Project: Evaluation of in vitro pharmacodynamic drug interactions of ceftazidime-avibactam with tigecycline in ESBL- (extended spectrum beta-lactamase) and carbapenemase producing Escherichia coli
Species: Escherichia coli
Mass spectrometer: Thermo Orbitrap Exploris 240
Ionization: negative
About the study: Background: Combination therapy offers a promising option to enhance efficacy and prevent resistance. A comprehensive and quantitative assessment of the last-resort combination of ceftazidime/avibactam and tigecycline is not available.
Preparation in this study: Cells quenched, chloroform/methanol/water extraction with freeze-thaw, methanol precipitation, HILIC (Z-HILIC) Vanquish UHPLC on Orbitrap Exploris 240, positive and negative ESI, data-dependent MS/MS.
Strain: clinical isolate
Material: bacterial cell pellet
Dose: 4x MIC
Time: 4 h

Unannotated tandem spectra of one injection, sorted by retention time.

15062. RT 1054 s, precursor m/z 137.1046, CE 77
Low: m/z 41.0384, 68.9960
Mid: m/z 94.9809
High: m/z 137.1049

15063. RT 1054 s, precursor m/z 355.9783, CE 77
Mid: m/z 55.6995, 75.2432, 75.8664
High: m/z 61.9886

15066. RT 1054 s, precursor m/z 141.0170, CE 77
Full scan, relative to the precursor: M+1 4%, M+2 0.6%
Low: m/z 42.0086, 113.0702
High: m/z 59.0139

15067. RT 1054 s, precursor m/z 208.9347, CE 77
High: m/z 60.1381, 70.9258, 108.3820, 175.7137

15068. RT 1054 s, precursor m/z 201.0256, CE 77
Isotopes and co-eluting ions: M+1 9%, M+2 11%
Low: m/z 94.9264, 128.1597, 157.0361, 201.0254
High: m/z 59.0139

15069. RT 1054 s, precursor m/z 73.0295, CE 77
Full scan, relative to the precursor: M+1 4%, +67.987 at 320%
High: m/z 73.0296

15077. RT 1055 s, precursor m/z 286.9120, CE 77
Low: m/z 50.9349, 119.7021, 239.4891, 241.4718
Mid: m/z 214.9144
High: m/z 232.9252

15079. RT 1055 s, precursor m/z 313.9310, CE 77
Low: m/z 61.6968, 65.2611, 91.8671, 106.6289, 135.5827, 296.8947
High: m/z 61.9884

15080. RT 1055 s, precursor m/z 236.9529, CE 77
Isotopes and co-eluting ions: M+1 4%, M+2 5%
Low: m/z 51.9933, 100.9338, 194.9827
Mid: m/z 99.9258
High: m/z 116.9287

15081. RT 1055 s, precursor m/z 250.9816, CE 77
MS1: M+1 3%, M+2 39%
High: m/z 55.8524, 61.9736, 92.7229, 98.3554, 98.6343, 108.4804, 123.2192, 130.9810, 169.6721

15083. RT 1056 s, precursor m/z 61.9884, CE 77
Low: m/z 45.9935
High: m/z 61.9884

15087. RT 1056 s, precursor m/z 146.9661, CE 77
Low: m/z 44.5623, 50.2003
High: m/z 61.9885

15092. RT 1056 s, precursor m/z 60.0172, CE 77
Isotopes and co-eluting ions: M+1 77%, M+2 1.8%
High: m/z 60.0173

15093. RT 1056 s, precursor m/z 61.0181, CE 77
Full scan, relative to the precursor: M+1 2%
Low: m/z 60.9933
High: m/z 61.0181

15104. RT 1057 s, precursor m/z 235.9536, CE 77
High: m/z 53.1040, 59.0140, 61.9888, 206.4041

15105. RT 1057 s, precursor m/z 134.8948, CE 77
Low: m/z 73.9968, 99.9262
High: m/z 134.8949

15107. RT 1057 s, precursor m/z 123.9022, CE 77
Low: m/z 73.7222, 84.7111
High: m/z 123.9021

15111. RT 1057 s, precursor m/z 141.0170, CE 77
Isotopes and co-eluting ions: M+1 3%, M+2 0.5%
Low: m/z 43.5930, 78.4129, 84.2622, 113.0711, 115.9198, 130.5755
High: m/z 59.0139

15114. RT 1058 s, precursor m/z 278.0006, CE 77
High: m/z 50.1970, 56.3940, 61.1929, 61.9884, 80.2212, 100.0730, 160.2242

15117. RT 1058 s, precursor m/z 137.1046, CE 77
Low: m/z 61.9029
Mid: m/z 94.9812
High: m/z 137.1049

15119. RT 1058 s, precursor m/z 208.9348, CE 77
High: m/z 63.8180, 65.1871, 87.3423, 201.8587

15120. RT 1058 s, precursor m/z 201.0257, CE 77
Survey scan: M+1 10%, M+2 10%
Low: m/z 94.0806, 155.8114, 157.0362
High: m/z 59.0139

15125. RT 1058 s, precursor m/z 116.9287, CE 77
Low: m/z 73.0296, 107.1040
Mid: m/z 99.9260
High: m/z 116.9287

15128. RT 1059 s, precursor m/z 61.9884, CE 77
Low: m/z 45.9935
High: m/z 61.9884

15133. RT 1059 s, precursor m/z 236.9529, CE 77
Low: m/z 183.0616, 194.9824
Mid: m/z 99.9261
High: m/z 116.9288

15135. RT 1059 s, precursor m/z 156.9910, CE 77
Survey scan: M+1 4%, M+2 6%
Low: m/z 97.9625
High: m/z 59.0140

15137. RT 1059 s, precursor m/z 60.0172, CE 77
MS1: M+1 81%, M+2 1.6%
High: m/z 60.0173

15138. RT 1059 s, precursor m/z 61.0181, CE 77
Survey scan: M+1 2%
Low: m/z 41.9310, 47.9440, 49.0441
High: m/z 61.0181

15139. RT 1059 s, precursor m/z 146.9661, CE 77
Low: m/z 45.9936, 59.8909, 65.0527, 87.0086, 103.9517
High: m/z 61.9884

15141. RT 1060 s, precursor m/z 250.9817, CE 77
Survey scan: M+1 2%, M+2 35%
High: m/z 77.0996, 153.5099

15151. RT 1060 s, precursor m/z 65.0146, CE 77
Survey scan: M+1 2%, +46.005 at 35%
Low: m/z 42.9065
High: m/z 65.0146

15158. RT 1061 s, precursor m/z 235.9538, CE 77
Mid: m/z 104.0494
High: m/z 59.0141, 103.4712, 128.6256

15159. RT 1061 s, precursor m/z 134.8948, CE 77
Low: m/z 41.8243, 48.6037, 71.7462, 88.4395, 99.9261
High: m/z 134.8948

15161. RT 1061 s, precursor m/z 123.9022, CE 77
Low: m/z 82.2608, 84.3537, 92.8614, 94.0298, 105.8313
High: m/z 123.9025

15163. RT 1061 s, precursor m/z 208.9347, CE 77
High: m/z 54.3907, 68.5214, 74.4616, 91.3074, 103.5596, 107.9678

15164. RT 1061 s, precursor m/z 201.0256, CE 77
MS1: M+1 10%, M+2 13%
Low: m/z 55.9738, 65.9008, 157.0361, 201.0261
High: m/z 59.0139

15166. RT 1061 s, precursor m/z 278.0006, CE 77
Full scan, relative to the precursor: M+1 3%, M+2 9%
High: m/z 50.9740, 57.9633, 70.0421, 76.9612, 83.1061, 90.9909, 91.8936, 133.0009, 140.1059, 141.9355, 162.0856, 166.0614, 183.9392, 187.1786, 196.9163, 224.8547, 252.2365, 270.8205

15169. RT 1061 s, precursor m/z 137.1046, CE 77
Low: m/z 40.9131, 45.9710, 61.0488, 61.9526
Mid: m/z 94.9808
High: m/z 137.1046

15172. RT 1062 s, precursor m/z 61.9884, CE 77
Low: m/z 45.9935
High: m/z 61.9885

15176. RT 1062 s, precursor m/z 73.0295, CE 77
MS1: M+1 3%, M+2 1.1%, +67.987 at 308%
Low: m/z 49.7029
High: m/z 73.0296

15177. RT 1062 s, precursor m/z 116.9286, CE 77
Low: m/z 73.0296, 105.8748
Mid: m/z 99.9259
High: m/z 116.9287

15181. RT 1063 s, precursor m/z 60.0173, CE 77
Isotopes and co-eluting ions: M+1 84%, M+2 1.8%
High: m/z 60.0173

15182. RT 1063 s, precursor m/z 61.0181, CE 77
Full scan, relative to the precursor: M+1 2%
Low: m/z 54.9374
High: m/z 61.0181

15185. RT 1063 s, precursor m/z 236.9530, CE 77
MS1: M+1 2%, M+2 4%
Low: m/z 75.5273, 96.3291, 127.0612
Mid: m/z 99.9258
High: m/z 116.9286

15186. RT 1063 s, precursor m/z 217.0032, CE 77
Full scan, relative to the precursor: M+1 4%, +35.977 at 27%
Low: m/z 53.9817, 217.0035
Mid: m/z 174.9927
High: m/z 59.0139

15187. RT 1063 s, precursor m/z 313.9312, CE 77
Low: m/z 59.4687, 60.6138, 80.4227, 109.9815, 131.3220, 136.5893, 205.5849, 245.2942
High: m/z 61.9884

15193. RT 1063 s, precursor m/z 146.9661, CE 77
Low: m/z 51.8841, 58.6369, 95.6777
High: m/z 61.9884

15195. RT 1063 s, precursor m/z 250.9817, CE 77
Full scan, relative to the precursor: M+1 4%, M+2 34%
High: m/z 57.8892, 63.9900, 198.8541, 226.0641

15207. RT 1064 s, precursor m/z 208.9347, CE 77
High: m/z 61.6222, 72.9536, 76.5588, 112.7066, 166.9400

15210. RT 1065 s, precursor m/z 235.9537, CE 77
High: m/z 59.0140, 61.5800, 72.4327, 80.1566, 96.3815, 125.6188, 142.9710, 163.5016, 164.9000, 176.4458

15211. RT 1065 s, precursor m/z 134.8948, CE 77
Low: m/z 56.8595, 83.4716, 86.6624, 112.7948
Mid: m/z 99.9261
High: m/z 134.8949

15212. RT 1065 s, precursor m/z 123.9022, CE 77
Low: m/z 42.8388, 45.5232, 72.0370
Mid: m/z 94.0301
High: m/z 123.9024

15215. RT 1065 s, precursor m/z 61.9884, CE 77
Low: m/z 45.9935
High: m/z 61.9885

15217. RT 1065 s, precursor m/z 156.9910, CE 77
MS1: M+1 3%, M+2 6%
Low: m/z 44.5388, 54.8375, 100.0932
High: m/z 59.0140

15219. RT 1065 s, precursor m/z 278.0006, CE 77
High: m/z 61.8883, 88.0381, 120.0204, 139.6260, 226.7348

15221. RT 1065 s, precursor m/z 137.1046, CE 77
Low: m/z 52.9359, 94.9808
High: m/z 137.1043

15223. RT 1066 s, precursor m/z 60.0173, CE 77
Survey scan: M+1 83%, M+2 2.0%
High: m/z 60.0173

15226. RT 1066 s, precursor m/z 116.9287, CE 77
Low: m/z 59.0140, 73.0296, 106.1289
Mid: m/z 99.9260
High: m/z 116.9287

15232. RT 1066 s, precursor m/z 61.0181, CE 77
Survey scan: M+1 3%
Low: m/z 60.9932
High: m/z 61.0181

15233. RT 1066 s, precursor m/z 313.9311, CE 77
Low: m/z 60.7250, 77.6190, 210.6173
High: m/z 61.9884
